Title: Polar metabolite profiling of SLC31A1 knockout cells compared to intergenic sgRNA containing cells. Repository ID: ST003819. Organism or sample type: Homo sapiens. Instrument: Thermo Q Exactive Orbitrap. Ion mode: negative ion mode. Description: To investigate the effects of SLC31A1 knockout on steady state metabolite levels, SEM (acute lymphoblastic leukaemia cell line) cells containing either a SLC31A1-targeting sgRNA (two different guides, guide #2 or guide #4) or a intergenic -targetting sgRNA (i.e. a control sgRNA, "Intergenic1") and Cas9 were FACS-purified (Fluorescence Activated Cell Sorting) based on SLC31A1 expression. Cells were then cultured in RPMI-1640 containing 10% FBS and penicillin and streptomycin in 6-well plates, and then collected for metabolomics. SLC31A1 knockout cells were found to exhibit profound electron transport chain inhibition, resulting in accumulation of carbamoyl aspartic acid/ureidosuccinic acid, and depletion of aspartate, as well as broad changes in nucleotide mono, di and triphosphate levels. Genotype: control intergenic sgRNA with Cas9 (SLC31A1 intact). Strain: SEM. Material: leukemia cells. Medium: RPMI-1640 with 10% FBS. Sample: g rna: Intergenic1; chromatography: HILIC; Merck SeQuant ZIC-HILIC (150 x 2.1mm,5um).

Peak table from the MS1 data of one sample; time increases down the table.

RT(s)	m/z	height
735	194.928	3.7e5
735	118.942	3.4e5
735	174.937	3.4e5
735	291.036	3.3e5
735	245.971	2.3e5
735	353.073	1.9e5
735	125.007	1.8e5
735	159.030	1.6e5
735	270.925	1.5e5
735	345.046	1.4e5
735	348.903	1.2e5
735	142.999	9.3e4
735	170.997	8.4e4
736	233.030	6.8e5
736	235.010	4.0e5
736	290.967	1.5e5
736	536.954	1.5e5
736	166.051	1.3e5
736	333.027	9.6e4
736	218.944	8.9e4
736	317.936	8.8e4
737	108.004	6.2e5
737	85.029	3.7e5
737	338.989	3.5e5
737	493.064	1.3e5
737	272.041	8.7e4
739	371.975	8.8e5
739	221.030	2.7e5
739	191.010	2.6e5
739	170.994	1.8e5
739	142.015	1.2e5
739	197.964	1.0e5
740	450.948	5.6e5
740	87.009	4.7e5
740	138.986	3.0e5
740	212.989	2.0e5
740	449.952	1.8e5
740	407.083	1.4e5
740	194.030	1.3e5
740	154.050	1.2e5
740	227.202	9.1e4
741	293.997	5.6e5
741	177.004	4.6e5
741	153.944	1.9e5
742	85.029	3.9e5
742	503.944	2.9e5
742	186.005	2.6e5
742	226.035	1.3e5
742	230.039	1.2e5
742	339.057	1.1e5
742	197.907	1.0e5
743	481.977	8.8e5
743	87.009	4.6e5
743	153.990	4.2e5
743	251.470	3.9e5
743	335.062	2.2e5
743	153.985	9.5e4
743	313.020	8.5e4
743	151.040	8.4e4
744	391.052	9.2e4
746	154.014	2.6e5
746	198.008	1.2e5
747	163.025	1.0e6
747	229.035	8.7e5
747	244.046	6.9e5
747	175.025	6.3e5
747	205.035	3.0e5
747	343.031	2.1e5
747	181.014	1.2e5
747	299.005	1.2e5
747	271.009	1.1e5
747	120.999	9.4e4
747	269.030	8.3e4
748	310.988	6.1e5
748	388.966	4.6e5
748	157.014	2.9e5
748	328.068	1.9e5
748	153.019	1.4e5
748	387.969	1.3e5
748	297.047	1.1e5
748	255.015	1.1e5
748	183.030	9.4e4
748	429.068	9.3e4
749	249.025	9.9e5
749	101.024	3.4e5
749	309.992	1.7e5
749	359.062	1.6e5
749	423.078	1.4e5
749	604.070	1.2e5
749	182.993	1.2e5
749	216.981	9.3e4
749	161.046	8.7e4
750	321.046	5.4e5
750	163.113	2.3e5
750	267.014	1.3e5
750	247.046	1.2e5
750	154.050	1.2e5
750	169.014	1.0e5
750	280.978	8.6e4
751	261.025	3.1e5
751	197.971	2.8e5
751	155.035	1.0e5
751	221.155	9.7e4
753	108.004	8.3e5
753	277.056	2.2e5
753	259.046	2.0e5
753	365.036	1.2e5
753	123.994	1.2e5
753	380.052	1.1e5
753	792.940	1.1e5
753	213.999	1.0e5
753	367.052	9.8e4
754	197.977	1.3e6
754	337.041	7.3e5
754	215.020	3.6e5
754	396.971	2.5e5
754	136.040	1.0e5
754	260.017	9.4e4
754	285.025	9.1e4
755	309.964	1.2e5
756	197.911	5.5e5
756	381.048	3.3e5
756	227.020	2.2e5
756	363.038	1.3e5
756	325.933	1.2e5
756	656.890	8.7e4
757	197.969	2.0e5
757	277.020	1.1e5
757	253.035	8.6e4
759	319.031	3.3e5
759	286.068	1.5e5
759	134.961	1.1e5
759	174.947	1.1e5
759	257.925	8.4e4
760	304.078	3.9e5
760	197.010	3.0e5
760	198.012	1.8e5
760	154.014	1.7e5
760	260.041	1.2e5
760	141.019	9.0e4
760	243.014	8.6e4
760	153.977	8.4e4
761	197.994	1.1e6
761	303.036	2.4e5
761	271.046	9.1e4
762	108.004	8.9e5
762	259.961	2.6e5
762	95.014	1.1e5
762	427.940	1.0e5
762	311.041	9.4e4
762	659.888	8.5e4
763	305.051	7.5e5
763	377.036	1.9e5
764	349.041	1.4e6
764	154.049	2.9e5
764	109.999	8.5e4
766	154.005	2.5e5
766	277.959	1.4e5
766	129.092	1.1e5
766	154.965	1.0e5
767	197.908	1.8e5
767	410.019	1.2e5
767	74.994	1.1e5
767	153.943	1.0e5
767	155.996	9.7e4
767	658.889	8.6e4
767	297.025	8.5e4
768	117.019	5.0e5
768	197.963	1.2e5
768	445.062	9.4e4
769	154.008	1.3e5
769	275.935	1.0e5
769	161.036	9.7e4
770	197.911	7.6e5
770	125.995	6.9e5
770	135.986	6.4e5
770	385.041	5.4e5
770	153.945	3.7e5
770	198.065	3.0e5
770	418.963	2.6e5
770	197.966	2.4e5
770	239.020	2.1e5
770	657.890	1.6e5
770	154.966	1.5e5
770	365.994	9.7e4
770	153.983	9.4e4
771	197.996	1.4e6
771	152.989	9.0e5
771	198.004	2.7e5
771	440.944	1.3e5
771	180.958	1.2e5
771	143.071	9.8e4
771	256.236	9.2e4
773	198.986	1.1e6
773	219.968	6.8e5
773	96.977	3.1e5
773	275.964	2.6e5
773	96.004	2.3e5
773	396.971	2.3e5
773	459.905	1.6e5
